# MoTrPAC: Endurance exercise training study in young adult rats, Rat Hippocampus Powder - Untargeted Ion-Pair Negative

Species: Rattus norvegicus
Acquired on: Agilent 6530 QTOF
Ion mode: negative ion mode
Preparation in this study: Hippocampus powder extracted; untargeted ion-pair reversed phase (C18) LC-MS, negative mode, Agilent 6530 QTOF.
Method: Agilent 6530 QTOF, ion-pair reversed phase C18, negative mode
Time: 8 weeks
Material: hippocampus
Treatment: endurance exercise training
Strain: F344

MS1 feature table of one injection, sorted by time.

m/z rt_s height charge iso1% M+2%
915.077 688 2.5e3 1 43 -
1107.015 688 1.5e3 1 35 -
913.914 690 1.1e3 2 99 -
369.240 690 1.0e3 - - -
402.298 691 2.7e3 - - -
399.322 691 2.3e3 - - -
910.149 691 1.3e3 1 47 -
366.266 692 3.3e3 1 37 -
59.014 692 3.2e3 - - -
372.214 692 2.6e3 - - -
932.130 692 1.0e3 - - -
339.301 693 1.4e3 1 37 -
882.079 693 1.2e3 - - -
612.250 694 2.5e3 1 32 -
915.418 696 9.8e2 - - -
168.990 699 2.5e3 - - -
477.185 700 2.9e3 1 24 -
161.914 703 1.3e3 - - -
825.295 704 1.2e3 1 37 -
201.022 705 1.3e3 - - -
822.135 707 1.5e3 - - -
259.001 708 1.4e3 - - -
1033.988 709 1.0e3 - - -
485.334 710 1.2e3 - - -
180.990 712 1.3e3 - - -
339.302 716 3.4e3 - - -
244.986 716 2.4e3 - - -
276.993 716 1.3e3 - - -
316.921 717 1.8e3 - - -
343.260 719 1.4e3 - - -
486.877 723 1.3e3 - - -
826.786 724 2.1e3 - - -
571.854 725 1.7e3 - - -
741.809 726 1.9e3 - - -
656.832 726 1.9e3 - - -
1166.696 726 1.5e3 - - -
357.313 726 1.3e3 - - -
432.272 727 2.9e3 1 30 -
996.741 727 1.8e3 - - -
1141.343 728 3.1e3 1 70 40
1163.324 728 2.4e3 1 48 29
1081.720 728 2.0e3 - - -
401.899 728 1.6e3 - - -
911.764 729 2.0e3 - - -
836.149 729 1.7e3 1 42 -
469.030 731 2.3e3 - - -
551.031 731 1.8e3 - - -
387.026 731 1.4e3 - - -
511.019 731 1.1e3 - - -
472.004 732 1.7e3 - - -
389.241 732 1.3e3 - - -
633.035 732 1.3e3 - - -
554.007 732 1.2e3 - - -
595.997 732 1.1e3 - - -
638.985 732 1.0e3 - - -
559.958 732 9.9e2 - - -
59.015 734 3.4e3 - - -
545.017 734 2.2e3 - - -
465.987 734 1.8e3 - - -
276.992 734 1.4e3 - - -
627.019 735 1.9e3 1 35 -
580.989 735 1.3e3 - - -
592.954 735 1.2e3 - - -
510.949 735 1.0e3 - - -
463.013 736 3.5e3 - - -
430.329 736 2.0e3 - - -
589.978 736 1.5e3 - - -
547.991 736 1.5e3 - - -
112.986 736 1.5e3 - - -
538.999 736 1.2e3 - - -
632.968 736 1.1e3 - - -
669.010 736 1.0e3 - - -
507.976 737 1.5e3 - - -
374.993 737 1.2e3 - - -
262.978 737 1.1e3 - - -
1062.018 738 3.1e3 - - -
1051.943 738 2.5e3 - - -
965.997 738 1.9e3 - - -
119.036 738 1.6e3 - - -
629.994 738 1.4e3 - - -
621.006 738 1.4e3 - - -
662.991 738 1.3e3 - - -
422.998 738 1.1e3 - - -
427.354 738 9.9e2 - - -
456.995 739 1.1e3 - - -
583.962 739 1.1e3 - - -
217.004 739 1.0e3 - - -
498.983 739 1.0e3 - - -
468.963 739 9.9e2 - - -
243.900 739 9.9e2 - - -
225.927 740 3.0e3 - - -
587.006 740 1.7e3 - - -
212.993 740 1.0e3 - - -
310.904 740 1.0e3 - - -
505.001 741 1.7e3 - - -
381.010 743 1.6e3 - - -
1181.372 746 1.1e3 - - -
414.262 748 2.7e3 - - -
911.473 748 1.5e3 - - -
559.190 752 1.2e3 - - -
294.983 753 1.2e3 - - -
905.746 754 1.0e3 - - -
879.390 755 1.1e3 2 74 -
990.724 758 1.0e3 - - -
505.007 758 1.0e3 - - -
484.376 759 1.3e3 - - -
631.010 759 1.3e3 - - -
681.025 759 1.1e3 - - -
669.012 760 1.0e3 - - -
1075.702 763 1.3e3 - - -
627.027 766 1.3e3 - - -
717.039 766 1.1e3 - - -
339.302 767 1.1e3 - - -
775.040 767 9.9e2 - - -
623.039 768 1.1e3 - - -
474.234 768 1.1e3 - - -
431.287 769 1.1e3 - - -
669.033 770 1.0e3 - - -
425.340 771 1.3e3 - - -
593.036 771 1.1e3 - - -
474.978 771 1.0e3 - - -
679.024 772 1.2e3 - - -
615.028 773 1.1e3 - - -
739.035 773 1.1e3 - - -
761.036 773 1.0e3 - - -
785.029 773 1.0e3 - - -
621.024 773 1.0e3 - - -
673.032 774 1.3e3 - - -
725.035 774 1.3e3 - - -
545.024 774 1.0e3 - - -
683.044 774 1.0e3 - - -
819.034 775 1.1e3 - - -
653.032 775 9.9e2 - - -
701.032 776 1.6e3 - - -
143.992 776 1.2e3 - - -
767.045 776 9.8e2 - - -
769.039 777 1.4e3 - - -
779.048 777 1.0e3 - - -
763.046 778 1.5e3 - - -
583.027 778 1.4e3 - - -
747.047 778 1.1e3 - - -
665.031 779 1.3e3 1 41 -
555.354 779 1.3e3 - - -
607.027 779 1.3e3 - - -
611.043 779 1.2e3 - - -
563.026 779 1.2e3 - - -
428.278 779 1.1e3 - - -
753.035 779 1.1e3 - - -
558.328 780 2.1e3 1 49 -
669.035 780 1.8e3 - - -
679.044 780 1.3e3 - - -
777.047 780 1.3e3 - - -
751.056 780 1.2e3 - - -
797.032 780 1.1e3 1 59 -
525.028 780 9.9e2 - - -
743.038 781 1.2e3 - - -
651.021 781 1.1e3 - - -
833.047 781 1.1e3 - - -
565.037 781 1.1e3 - - -
863.033 781 1.0e3 - - -
132.923 782 1.8e3 - - -
615.036 782 1.2e3 - - -
547.030 782 1.0e3 - - -
631.030 783 1.4e3 - - -
649.031 783 1.4e3 - - -
623.039 783 1.4e3 - - -
691.036 783 1.3e3 - - -
601.038 783 1.3e3 - - -
595.030 783 1.2e3 - - -
795.039 783 1.1e3 1 59 -
871.041 783 1.1e3 - - -
857.051 783 1.0e3 - - -
667.040 784 1.4e3 - - -
511.023 784 1.3e3 - - -
815.040 784 1.2e3 - - -
640.036 785 1.5e3 - - -
845.041 785 1.2e3 - - -
678.006 785 1.1e3 - - -
772.036 785 1.0e3 - - -
251.096 786 1.8e3 - - -
613.031 786 1.4e3 - - -
767.046 786 1.4e3 - - -
641.033 786 1.4e3 - - -
401.340 786 1.3e3 - - -
385.271 786 1.3e3 - - -
823.030 786 1.2e3 - - -
643.033 786 1.1e3 - - -
577.025 786 1.1e3 - - -
925.040 786 1.0e3 - - -
727.033 787 2.0e3 - - -
669.042 787 1.6e3 - - -
707.031 787 1.5e3 - - -
569.026 787 1.2e3 - - -
651.030 788 1.8e3 - - -
709.037 788 1.7e3 - - -
721.050 788 1.4e3 - - -
356.172 789 3.5e3 - - -
293.176 789 2.5e3 - - -
375.179 789 2.1e3 - - -
551.031 789 2.0e3 - - -
